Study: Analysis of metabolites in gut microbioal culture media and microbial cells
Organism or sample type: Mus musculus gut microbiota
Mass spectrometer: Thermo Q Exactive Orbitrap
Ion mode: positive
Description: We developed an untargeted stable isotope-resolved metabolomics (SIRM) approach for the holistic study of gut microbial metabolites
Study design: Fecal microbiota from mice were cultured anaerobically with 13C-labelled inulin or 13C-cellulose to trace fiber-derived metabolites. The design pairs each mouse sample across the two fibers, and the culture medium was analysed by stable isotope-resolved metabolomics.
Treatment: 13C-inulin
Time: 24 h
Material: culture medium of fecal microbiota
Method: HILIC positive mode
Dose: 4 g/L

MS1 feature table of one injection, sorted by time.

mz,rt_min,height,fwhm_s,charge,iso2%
74.0518,4.42,2.1e6,26,-,-
132.0967,4.42,1.2e6,27,-,-
210.1002,4.42,1.1e6,11,-,-
182.0555,4.42,8.1e5,23,-,-
118.0323,4.45,4.0e6,16,-,-
271.0233,4.45,2.0e6,26,-,-
158.0922,4.45,1.9e6,10,-,-
254.0705,4.45,8.6e5,14,-,-
275.1019,4.45,6.8e5,13,-,-
438.2629,4.45,6.4e5,14,-,-
173.0919,4.47,5.5e6,14,1,-
141.0783,4.47,2.2e6,11,-,-
119.0355,4.47,1.8e6,23,1,-
439.2667,4.47,1.5e6,16,-,-
185.0376,4.47,1.1e6,27,-,-
119.0162,4.47,6.6e5,24,-,-
62.0519,4.49,1.4e6,27,-,-
72.0451,4.49,1.1e6,24,-,-
319.1622,4.49,6.9e5,14,-,-
136.1152,4.52,5.5e6,14,-,-
311.1538,4.52,4.8e6,27,-,-
273.0300,4.52,3.8e6,26,-,-
309.1472,4.52,2.7e6,27,-,-
310.1505,4.52,1.6e6,29,-,-
261.9689,4.52,1.6e6,26,-,-
160.0877,4.52,6.8e5,34,-,-
162.0581,4.54,4.1e6,9,-,-
138.1219,4.54,3.4e6,44,-,-
212.0736,4.54,2.2e6,11,-,-
312.1572,4.54,1.8e6,29,1,-
225.1230,4.54,1.3e6,16,-,-
159.0762,4.54,1.3e6,13,-,-
132.0966,4.54,1.3e6,31,-,-
275.0258,4.54,6.8e5,19,-,-
183.0914,4.57,2.2e6,14,-,-
100.0396,4.59,2.2e6,11,-,-
198.0524,4.59,1.0e6,14,-,-
244.0127,4.59,8.9e5,33,-,-
230.0943,4.59,6.9e5,14,-,-
164.0648,4.61,3.9e6,19,-,-
221.0916,4.61,3.5e6,21,1,-
117.0660,4.61,1.0e6,14,-,-
240.1910,4.64,1.9e6,16,-,-
135.1119,4.64,1.9e6,24,-,-
171.0889,4.64,1.3e6,11,-,-
163.0614,4.64,7.6e5,21,-,-
119.0630,4.64,7.0e5,17,-,-
201.0993,4.64,6.7e5,11,-,-
170.0855,4.66,3.4e6,11,-,-
146.1174,4.66,2.4e6,17,-,-
215.0926,4.66,2.1e6,17,1,-
224.0914,4.66,1.1e6,24,-,-
172.0922,4.66,1.0e6,11,-,-
196.0827,4.66,8.3e5,13,-,-
331.1368,4.66,6.3e5,7,-,-
129.0659,4.68,7.3e5,40,-,-
411.1902,4.68,7.2e5,16,-,-
149.1015,4.71,2.3e6,13,-,-
143.0814,4.71,2.0e6,20,1,27
147.0947,4.71,1.6e6,11,-,-
158.0269,4.71,1.1e6,61,-,-
146.0914,4.71,6.3e5,11,-,-
136.1152,4.73,6.6e6,19,-,-
148.0981,4.73,4.8e6,11,-,-
217.0638,4.73,4.3e6,26,-,-
227.0658,4.73,3.8e6,11,1,-
159.0576,4.73,9.7e5,17,-,-
317.1812,4.73,7.2e5,14,-,-
152.0341,4.76,1.5e6,19,-,-
223.1070,4.76,1.4e6,13,-,-
70.0659,4.76,7.1e5,11,-,-
266.1242,4.78,8.8e5,41,-,-
291.1306,4.78,7.7e5,7,-,-
169.0606,4.80,5.4e6,17,-,-
186.0871,4.80,5.1e6,16,1,-
131.0830,4.80,4.9e6,4,-,-
135.1118,4.80,2.0e6,13,-,-
158.0963,4.80,1.8e6,16,-,-
105.0662,4.80,6.9e5,10,-,-
185.1071,4.83,1.9e6,33,1,-
430.2472,4.83,7.2e5,29,-,-
115.0818,4.85,9.0e5,6,-,-
251.1246,4.87,5.8e6,10,1,-
97.0764,4.87,2.7e6,6,-,-
130.0796,4.87,1.5e6,11,-,-
237.9986,4.87,7.9e5,13,-,-
127.0633,4.87,7.1e5,11,-,-
115.0804,4.87,6.8e5,9,-,-
256.1413,4.90,1.7e6,10,-,-
263.0809,4.90,7.4e5,14,-,-
118.0966,4.90,6.9e5,11,-,-
245.1128,4.90,6.9e5,16,-,-
229.1655,4.92,5.3e6,10,1,-
116.0838,4.92,3.0e6,11,-,-
138.1219,4.92,3.0e6,16,-,-
120.1034,4.92,2.5e6,11,-,-
334.1965,4.92,1.9e6,16,1,28
87.0922,4.92,1.6e6,11,-,-
341.2199,4.92,1.6e6,16,1,-
113.0712,4.92,1.1e6,11,-,-
240.1450,4.92,7.8e5,9,-,-
88.0220,4.95,2.5e6,23,-,-
177.1020,4.95,2.4e6,16,-,-
341.1811,4.95,2.0e6,16,1,-
137.0683,4.95,1.2e6,11,-,-
337.2065,4.95,7.2e5,14,-,-
135.1015,4.95,6.5e5,76,-,-
115.0901,4.97,1.8e6,13,-,-
340.2166,4.97,7.4e5,17,-,-
136.1152,4.99,6.9e6,10,-,-
131.0830,4.99,5.3e6,7,-,-
89.1079,5.02,2.0e6,33,-,-
252.1086,5.02,1.2e6,14,-,-
157.0970,5.02,1.1e6,14,-,-
225.0982,5.02,1.1e6,21,-,-
118.0820,5.02,9.5e5,23,-,-
253.1944,5.02,7.0e5,26,-,-
72.0815,5.04,3.4e6,26,-,-
114.0665,5.04,1.8e6,11,-,-
164.0738,5.04,1.4e6,14,-,-
153.0657,5.04,1.4e6,47,-,-
229.0404,5.04,7.1e5,17,-,-
604.2962,5.07,1.7e6,14,1,-
202.1071,5.07,1.0e6,17,-,-
416.2676,5.07,7.3e5,11,-,-
358.1963,5.09,2.2e6,23,1,-
347.1917,5.09,1.3e6,17,-,-
514.2423,5.09,9.4e5,10,-,-
193.1697,5.09,7.3e5,21,-,-
397.2185,5.11,4.4e6,13,1,-
168.0144,5.11,4.2e6,4,-,-
88.0220,5.11,3.0e6,6,-,-
343.1970,5.11,2.6e6,11,1,-
515.2457,5.11,2.6e6,10,-,-
586.2856,5.11,1.5e6,13,1,-
136.0227,5.11,1.2e6,26,-,-
89.0254,5.11,1.1e6,24,-,-
124.0394,5.11,6.6e5,26,-,-
229.0638,5.14,6.0e6,21,-,-
146.0810,5.14,5.9e6,7,-,-
571.2708,5.14,3.7e6,10,1,-
414.2520,5.14,3.1e6,9,-,-
272.1235,5.14,2.9e6,10,-,-
86.0606,5.14,2.7e6,7,-,-
578.2806,5.14,2.7e6,13,1,-
132.0656,5.14,2.6e6,7,-,-
152.1012,5.14,2.5e6,7,-,-
90.0554,5.14,2.3e6,9,-,-
178.0983,5.14,2.2e6,10,-,-
488.2436,5.14,2.1e6,9,-,-
155.0814,5.14,1.9e6,9,-,-
593.3318,5.14,1.6e6,10,1,-
177.0407,5.14,1.6e6,30,-,-
593.2668,5.14,1.6e6,7,-,-
251.1149,5.14,1.6e6,7,-,-
114.0552,5.14,1.5e6,7,-,-
505.1600,5.14,1.5e6,9,-,-
352.1607,5.14,1.5e6,9,-,-
160.1241,5.14,1.4e6,7,-,-
196.1183,5.14,1.4e6,19,-,-
90.0739,5.14,1.4e6,6,-,-
413.2487,5.14,1.2e6,7,-,-
132.0114,5.14,1.2e6,11,-,-
487.2398,5.14,1.1e6,7,-,-
133.0146,5.14,1.1e6,7,-,-
230.0479,5.14,1.1e6,7,-,-
146.0447,5.14,1.1e6,9,-,-
253.1221,5.14,1.1e6,7,-,-
234.1330,5.14,1.1e6,9,-,-
200.0914,5.14,9.8e5,20,-,-
125.0710,5.14,9.6e5,10,-,-
314.0798,5.14,8.9e5,9,-,-
210.0703,5.14,8.6e5,6,-,-
210.1121,5.14,8.5e5,10,-,-
162.0758,5.14,8.0e5,7,-,-
428.2312,5.14,7.6e5,6,-,-
173.0378,5.14,7.1e5,6,-,-
415.2279,5.14,7.1e5,7,-,-
149.0823,5.14,6.7e5,7,-,-
156.0653,5.16,6.0e6,7,-,-
221.0915,5.16,6.0e6,9,1,-
300.1183,5.16,5.4e6,9,1,-
245.9741,5.16,5.3e6,7,-,-
176.0916,5.16,4.9e6,9,1,-
146.0269,5.16,4.8e6,9,-,-
158.0811,5.16,3.9e6,9,-,-
150.0856,5.16,3.6e6,7,-,-
78.9677,5.16,3.4e6,7,-,-
197.0918,5.16,3.3e6,9,-,-
174.0760,5.16,3.1e6,6,-,-
291.1276,5.16,2.9e6,9,-,-
205.1179,5.16,2.9e6,11,-,-
212.0485,5.16,2.6e6,9,-,-
185.0918,5.16,2.5e6,9,-,-
299.1723,5.16,2.4e6,7,-,-
246.1444,5.16,2.4e6,10,-,-
331.0375,5.16,2.3e6,7,-,-
204.1228,5.16,2.3e6,9,-,-
161.0919,5.16,2.2e6,7,-,-
203.0482,5.16,2.2e6,7,-,-
